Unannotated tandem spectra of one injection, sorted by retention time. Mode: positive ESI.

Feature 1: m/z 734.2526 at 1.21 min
strong (>30%): 616.1777
medium (5-30%): 674.2328 734.2551

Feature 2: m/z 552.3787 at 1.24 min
strong (>30%): 494.3257
medium (5-30%): 184.0724 476.3182 552.3763
weak (<5%): 104.1062

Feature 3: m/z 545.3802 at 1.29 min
strong (>30%): 184.0732 185.0763 527.3348
medium (5-30%): 104.1077 105.1108 124.9998 543.6099
weak (<5%): 86.0976 166.0623 258.1114

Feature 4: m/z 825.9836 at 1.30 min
strong (>30%): 542.3192 566.3218 590.3228 825.9766
medium (5-30%): 483.2503 507.2540 531.2419 544.3428 567.3290 568.3470
weak (<5%): 104.1073 184.0764 484.2643 520.3412 543.3100 543.3337

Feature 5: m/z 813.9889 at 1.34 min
strong (>30%): 542.3221 566.3237 813.9832
medium (5-30%): 483.2496 507.2490 520.3400 543.3286 544.3399
weak (<5%): 104.1076 567.3248 568.3354

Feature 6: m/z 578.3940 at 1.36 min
strong (>30%): 520.3409
medium (5-30%): 184.0732 502.3308 578.3947
weak (<5%): 104.1072

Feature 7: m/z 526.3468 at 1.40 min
strong (>30%): 385.2742 508.2832
medium (5-30%): 354.2806 467.2758
weak (<5%): 62.0615 131.0852 311.2384 465.2398 483.2467 524.6193

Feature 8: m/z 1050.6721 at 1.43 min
strong (>30%): 1050.6570
medium (5-30%): 542.3239 1039.6737
weak (<5%): 483.2454 518.3228 520.3377 521.3438 530.3236 531.3361 543.3266 544.3372 549.2856 566.3253 1015.6777 1037.6281 1037.6683 1038.6583 1040.6553

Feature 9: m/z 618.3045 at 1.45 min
strong (>30%): 618.3091
medium (5-30%): 502.2640 558.2874 559.1677
weak (<5%): 104.1058 184.0727 319.1943 443.1903 455.1853 499.2211 557.1663 603.1571

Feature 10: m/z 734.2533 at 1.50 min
strong (>30%): 616.1794
medium (5-30%): 674.2255 734.2504
weak (<5%): 549.3359

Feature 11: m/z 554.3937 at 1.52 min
strong (>30%): 496.3395
medium (5-30%): 184.0728 478.3289 554.3940
weak (<5%): 104.1073

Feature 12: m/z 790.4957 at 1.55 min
strong (>30%): 518.3233 568.3404 790.5007
medium (5-30%): 104.1064 459.2485 496.3431 519.3130 519.3393 566.3214 730.3732 732.4415 784.4739
weak (<5%): 477.3518 507.2744 509.2600 520.3336 605.5483 616.1795

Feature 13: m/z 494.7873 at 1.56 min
strong (>30%): 184.0761 229.0053 313.2682 435.1741 476.3107 477.2158 494.7889
medium (5-30%): 133.0852 147.0247 413.2567 431.2102 478.2271

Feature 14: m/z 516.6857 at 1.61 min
strong (>30%): 104.1076 478.3264 480.3344 486.7736 499.3601
medium (5-30%): 105.1075 162.9480 240.1108 314.2732 316.9482 431.1939 478.2569 479.2486 479.3508 486.2775 487.2896 514.6663 515.1536

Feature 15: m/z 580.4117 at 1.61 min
strong (>30%): 184.0720 522.3572
weak (<5%): 301.1416 504.3478

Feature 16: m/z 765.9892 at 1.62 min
strong (>30%): 518.3223
medium (5-30%): 459.2491 519.3267 765.9893

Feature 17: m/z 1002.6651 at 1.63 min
strong (>30%): 991.6738 1002.6592
medium (5-30%): 496.3388 518.3217 992.6788
weak (<5%): 497.3426

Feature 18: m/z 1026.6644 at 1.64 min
strong (>30%): 518.3199 1013.6564 1026.6649
medium (5-30%): 544.3344 1014.6669
weak (<5%): 459.2446 496.3445 519.3279 522.3514 863.3966 966.5187

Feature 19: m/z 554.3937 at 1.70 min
strong (>30%): 496.3401
medium (5-30%): 184.0728 478.3300 554.3943
weak (<5%): 104.1067

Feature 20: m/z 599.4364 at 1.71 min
strong (>30%): 599.4373
medium (5-30%): 104.1065 498.3429 582.2445
weak (<5%): 184.0712 321.2473 479.3322 496.3453 497.3298 497.3579 518.3298 525.1849 526.1937 537.2990 539.2957 541.3922 544.3292 547.2997

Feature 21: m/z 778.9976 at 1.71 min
strong (>30%): 518.3224 544.3391 778.9968
medium (5-30%): 459.2489 485.2639
weak (<5%): 104.1062 519.3208 545.3394

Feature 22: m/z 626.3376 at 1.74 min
strong (>30%): 485.2659 544.3375 626.3388
medium (5-30%): 463.2194 566.3214 568.3404
weak (<5%): 104.1075 339.2875

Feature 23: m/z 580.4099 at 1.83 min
strong (>30%): 522.3574
medium (5-30%): 184.0731 504.3473 580.4121
weak (<5%): 104.1069

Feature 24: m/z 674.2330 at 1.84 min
strong (>30%): 614.1784 616.1779 674.2323
weak (<5%): 184.0745

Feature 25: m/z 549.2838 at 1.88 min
strong (>30%): 549.2881
medium (5-30%): 59.0623 184.0729 531.3623
weak (<5%): 104.1074 119.0859 124.9999 185.0764 229.0030 435.1688 437.1932 490.2378 532.2801 547.5363 547.5851

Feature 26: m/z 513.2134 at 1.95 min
strong (>30%): 457.1524 513.2157
weak (<5%): 184.0721 185.0759 186.0772 495.3522

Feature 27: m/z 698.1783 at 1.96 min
strong (>30%): 638.1601 698.1816
medium (5-30%): 521.1407 594.1650 656.1699
weak (<5%): 498.1518 580.3669

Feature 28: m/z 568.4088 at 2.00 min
strong (>30%): 510.3562
medium (5-30%): 184.0721 492.3432 568.4088
weak (<5%): 104.1068

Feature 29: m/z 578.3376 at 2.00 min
strong (>30%): 578.3395
medium (5-30%): 88.1126 435.1709 520.3384
weak (<5%): 149.0223 184.0730 258.1121 279.1578 337.0186 393.0804 449.1539 473.2686 491.2214 518.2569 520.3797 522.3343 561.2870 576.4993

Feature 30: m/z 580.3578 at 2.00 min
strong (>30%): 522.3543 580.3627
medium (5-30%): 184.0732 301.1411 302.1465
weak (<5%): 104.1062 302.3071 504.3492

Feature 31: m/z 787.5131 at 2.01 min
strong (>30%): 532.3370 533.3416 787.5175
medium (5-30%): 473.2663 474.2724 727.2603
weak (<5%): 104.1062 184.0723 491.2306 492.2340 544.3513 727.3018

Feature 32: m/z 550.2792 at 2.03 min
strong (>30%): 533.2822
medium (5-30%): 119.0856 120.0875 184.0736 490.2181
weak (<5%): 59.0616 104.1047 133.0668 237.1651 264.1315 265.1284 377.0874 398.2054 399.2103 433.1535 491.2374 532.2793 532.3790

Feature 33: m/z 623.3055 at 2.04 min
strong (>30%): 623.3024
medium (5-30%): 104.1052 184.0749 268.9780 492.3411 507.2469 510.3556 563.2814
weak (<5%): 270.9748 448.1801 460.1526 492.3637 507.2703 521.1522 532.3201 532.3434 536.3854 563.2515

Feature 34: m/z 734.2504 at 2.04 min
strong (>30%): 616.1779
medium (5-30%): 674.2299 734.2498

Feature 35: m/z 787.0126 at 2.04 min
strong (>30%): 532.3369
medium (5-30%): 473.2651 533.3372 787.0145
weak (<5%): 104.1090 510.3488 510.3692 511.3564 616.1754 727.2878

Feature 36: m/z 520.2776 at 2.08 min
strong (>30%): 447.1937 503.2567
medium (5-30%): 184.0727 313.1219 520.2837
weak (<5%): 171.1173 227.0440 283.1104 369.1859 502.3344

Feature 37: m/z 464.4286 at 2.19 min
strong (>30%): 88.1120 171.1364 464.4330
medium (5-30%): 292.3007 310.3087 446.2961 446.3222 447.1541 447.3216 447.3368
weak (<5%): 223.0642 251.1978 281.0562 310.3287 345.2168 429.3419 447.1108 447.1825

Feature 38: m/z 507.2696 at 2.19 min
strong (>30%): 377.0933 378.0959 434.1590 490.2212
medium (5-30%): 147.0194 321.0291 322.0325 433.1519
weak (<5%): 489.2206

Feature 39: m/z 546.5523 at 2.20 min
strong (>30%): 341.3055 487.2796
medium (5-30%): 146.9804
weak (<5%): 86.0974 363.2867 529.2567 544.6127

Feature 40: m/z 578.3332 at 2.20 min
strong (>30%): 578.3304
medium (5-30%): 88.1136 119.0842 184.0726 522.3538 533.2833
weak (<5%): 89.1138 120.0876 263.1341 264.1300 264.1393 265.1353 309.1306 399.2050 504.3476 522.3993 532.2738 533.3293

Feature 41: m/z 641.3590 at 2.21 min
strong (>30%): 111.0909 641.3619
weak (<5%): 153.1383 235.1420 301.1384 531.2584 581.2449 624.3424

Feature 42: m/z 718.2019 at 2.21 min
strong (>30%): 616.1733
medium (5-30%): 504.3097 617.1769 658.2307 718.2029
weak (<5%): 133.0842 184.0696 503.2950 505.3107 531.2735 546.3635 557.1733 656.4001 658.1108 658.4008 659.3644

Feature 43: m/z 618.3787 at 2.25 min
strong (>30%): 618.3814
medium (5-30%): 88.1126 559.1730
weak (<5%): 88.0766 455.3358 500.1578 531.2806 545.1507 557.4379 558.1724 558.3721 558.4484 576.4281 577.4130 601.2817 603.1759 616.2162 616.4059

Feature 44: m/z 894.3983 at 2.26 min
strong (>30%): 638.1609 894.4030
medium (5-30%): 594.1709 656.1727
weak (<5%): 521.1419 616.1793

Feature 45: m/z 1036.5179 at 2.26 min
strong (>30%): 531.2768 548.2953
medium (5-30%): 397.2086 506.3494 546.3412 546.3637 547.3613 548.3151 548.3555 976.4808 976.5712
weak (<5%): 104.1072 119.0836 397.1901 489.2099 547.2562 547.3782 656.1712

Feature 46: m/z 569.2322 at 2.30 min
strong (>30%): 569.2306
weak (<5%): 184.0725 219.1781 420.7743 458.1379 465.2282 466.2406 468.1651 509.1788 509.3020 511.3561 524.3712 528.2303 551.3195 551.3455 551.4421 552.4667 567.4202

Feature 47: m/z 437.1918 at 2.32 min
strong (>30%): 295.1954 437.1940
medium (5-30%): 355.2149 377.1966
weak (<5%): 180.9797 217.0494 261.0388 303.1202 313.2149 336.2234 355.2827 373.2272 377.1301 378.1229 396.2496 420.3233

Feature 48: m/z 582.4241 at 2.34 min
strong (>30%): 524.3722
medium (5-30%): 184.0733 506.3617 582.4252
weak (<5%): 104.1076

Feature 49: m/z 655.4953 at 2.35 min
strong (>30%): 301.1404 301.2124 377.2663 524.3707 614.1854
medium (5-30%): 125.1068 385.1772 399.2520 431.1320 449.1509 637.3121 638.3040 638.3389
weak (<5%): 184.0822 506.3618 553.4777 573.4042 638.4927

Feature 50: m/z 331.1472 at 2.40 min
strong (>30%): 220.1236 235.1473 331.1473
medium (5-30%): 91.0537 149.0213 150.0245 205.1008 223.1486 225.0681 236.1238 237.1668 251.1405 314.1518
weak (<5%): 92.0566 147.0783 234.1379 281.1143 314.2756

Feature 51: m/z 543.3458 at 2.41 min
strong (>30%): 543.3455
medium (5-30%): 104.1067 506.3594
weak (<5%): 162.9448 184.0756 240.1022 329.2075 330.2110 341.3030 447.2906 459.2173 484.2858 504.8021 506.2876 513.8114 524.3738 526.4300 541.6220

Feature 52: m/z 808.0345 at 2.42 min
strong (>30%): 546.3531 808.0284
medium (5-30%): 487.2769
weak (<5%): 104.1071 547.3531

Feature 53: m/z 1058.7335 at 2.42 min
strong (>30%): 1047.7433 1058.7233
medium (5-30%): 524.3745 546.3546 1048.7437
weak (<5%): 525.3828

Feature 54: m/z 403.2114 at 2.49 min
strong (>30%): 321.2110 403.2145
medium (5-30%): 362.2354
weak (<5%): 343.2043

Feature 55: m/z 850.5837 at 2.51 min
strong (>30%): 546.3514 850.5891
medium (5-30%): 465.2358 487.2778 568.3320

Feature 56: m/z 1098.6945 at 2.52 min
strong (>30%): 532.3284 546.3486 1098.6788
medium (5-30%): 104.1089 524.3470 524.3898 532.3589 533.3452 546.3820 572.3586 616.1664 616.1962 617.1804 617.1984 617.4808 659.2841 1068.5938 1068.6504

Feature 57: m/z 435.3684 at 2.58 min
strong (>30%): 239.1472
medium (5-30%): 89.0591 133.0854 165.0414 173.1335 183.0352 229.0046 374.9459 375.2178 377.2478 400.3222 417.3344 418.1776 418.2268 418.3322
weak (<5%): 315.2992 375.2397 379.1032

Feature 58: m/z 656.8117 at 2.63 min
strong (>30%): 583.2487 637.3079 639.3127
medium (5-30%): 525.1768 527.1856 581.2417 582.2448 638.3085 640.3184 654.3322 656.8094
weak (<5%): 337.0268 526.1827 584.2464 616.1774 648.2925

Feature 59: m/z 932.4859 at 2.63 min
strong (>30%): 637.3061 654.3339
medium (5-30%): 581.2426 932.4876

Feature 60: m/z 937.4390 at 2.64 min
strong (>30%): 301.1401 659.2880 937.4418
weak (<5%): 637.3060

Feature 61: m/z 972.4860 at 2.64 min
strong (>30%): 637.3055 654.3316 972.4826
medium (5-30%): 581.2418 638.3091
weak (<5%): 655.3364

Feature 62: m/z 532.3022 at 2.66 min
strong (>30%): 119.0851 120.0885
medium (5-30%): 133.0643 134.0682 263.1281 264.1323 307.1172 308.1227 397.2022 398.2050 411.1804 412.1854
weak (<5%): 135.0790 235.1470 236.1514 243.1044 244.1035 262.1175

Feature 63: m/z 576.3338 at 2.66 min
strong (>30%): 531.2749 576.3303
medium (5-30%): 119.0847 184.0742 263.1282 397.1985 411.1796
weak (<5%): 133.0633 307.1241 558.3962

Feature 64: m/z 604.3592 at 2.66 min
strong (>30%): 604.3576
medium (5-30%): 74.0973 441.3162 531.2893 569.3915
weak (<5%): 59.0589 119.0840 129.0545 185.0832 307.1080 397.1998 441.3549 469.3478 531.2537 546.3440 587.3761

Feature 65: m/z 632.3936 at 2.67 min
strong (>30%): 632.3962
medium (5-30%): 102.1287 533.2830 615.1995
weak (<5%): 88.1148 100.1156 469.3600 496.1573 498.1442 531.2797 542.1261 570.1664 570.1934 572.1599 573.1343 597.4144 604.1875 615.4034

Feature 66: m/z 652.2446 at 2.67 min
strong (>30%): 635.2919
medium (5-30%): 184.0731 581.2265 643.3205
weak (<5%): 185.0744 579.2333 635.3429 644.3253

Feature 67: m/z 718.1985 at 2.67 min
strong (>30%): 616.1780
medium (5-30%): 659.2954
weak (<5%): 557.1626 617.1776 660.2819

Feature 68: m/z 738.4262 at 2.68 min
strong (>30%): 637.3063 738.4199
medium (5-30%): 102.1276 581.2420
weak (<5%): 101.1071 102.0905 525.1823 659.2908

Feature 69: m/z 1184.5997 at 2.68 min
strong (>30%): 531.2750 1184.6039
medium (5-30%): 548.3019 637.3077
weak (<5%): 119.0857 397.2026 411.1803 654.3295

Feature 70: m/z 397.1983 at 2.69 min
strong (>30%): 119.0849 263.1274
medium (5-30%): 83.0494 133.0648 135.0815 207.1031 247.1307 314.2165 315.2250
weak (<5%): 91.0547 107.0867 119.0251 129.0547 199.1108 279.1616 296.1835 337.3013 356.2444

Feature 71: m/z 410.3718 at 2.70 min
strong (>30%): 309.2108 393.3488 410.3749
medium (5-30%): 195.1208 196.1254 197.1258 327.2208 369.2357
weak (<5%): 89.0600 133.0877 134.0874 135.0880 149.0242 177.1116 350.2367 392.3455 393.2877

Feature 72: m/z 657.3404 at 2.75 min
strong (>30%): 616.1786 640.3178 657.3346
medium (5-30%): 583.2520 584.2529 637.3076 638.3088 639.3129
weak (<5%): 301.1420 527.1895 528.1883 581.2515 582.2477

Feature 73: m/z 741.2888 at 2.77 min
strong (>30%): 659.2877 741.2921
weak (<5%): 211.1076 553.2438 553.2825 555.2597 617.1389 637.1569 681.4061 724.4630

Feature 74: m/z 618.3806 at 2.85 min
strong (>30%): 88.1128 559.1708
medium (5-30%): 88.0783 531.2740 558.1619 560.3674
weak (<5%): 119.0847 219.1730 382.1728 397.2025 400.1922 500.1531 501.2919 545.1599

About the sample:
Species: Mus musculus
Strain: C57BL/6
Treatment: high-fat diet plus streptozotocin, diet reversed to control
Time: 24 weeks of age
Material: plasma
Dataset: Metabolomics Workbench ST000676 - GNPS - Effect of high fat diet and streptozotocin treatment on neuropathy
